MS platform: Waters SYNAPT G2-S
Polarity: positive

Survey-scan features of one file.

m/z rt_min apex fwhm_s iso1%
300.8956 0.12 2.0e3 8 -
131.0859 0.14 1.8e3 7 -
250.9110 0.16 2.2e3 7 -
326.9308 0.17 2.3e3 7 -
278.9159 0.17 1.7e3 7 -
578.7901 0.17 1.6e3 8 -
393.3087 0.23 3.0e3 9 -
130.0325 0.23 1.9e3 9 -
485.3014 0.24 1.7e3 7 -
850.5521 0.29 6.1e4 4 49
876.5665 0.29 4.2e4 6 47
822.5227 0.29 3.3e4 6 50
848.5371 0.29 3.3e4 7 54
824.5500 0.29 1.9e4 9 -
874.5516 0.29 1.6e4 4 -
898.5529 0.29 1.4e4 4 -
798.5392 0.31 2.0e4 13 -
560.5010 0.31 1.1e4 18 -
371.3581 0.31 7.8e3 4 -
323.2254 0.33 3.6e4 6 -
355.0700 0.33 3.0e4 15 33
445.1197 0.33 1.9e4 11 45
371.1010 0.33 1.7e4 18 -
429.0884 0.33 1.6e4 17 -
237.0793 0.33 1.4e4 13 -
313.2737 0.36 4.9e4 18 23
321.2097 0.36 4.2e4 16 -
337.1826 0.36 2.6e4 16 -
293.1774 0.36 2.3e4 15 -
281.0509 0.36 1.1e4 17 -
441.2972 0.38 2.2e5 10 28
752.5559 0.38 1.3e5 9 47
130.1593 0.38 1.3e5 10 9
746.5664 0.38 1.2e5 9 49
744.5533 0.38 1.1e5 9 50
748.5265 0.38 1.0e5 9 54
724.5261 0.38 8.8e4 9 58
836.6121 0.38 8.3e4 9 45
455.3128 0.38 8.3e4 10 31
768.5488 0.38 8.2e4 9 53
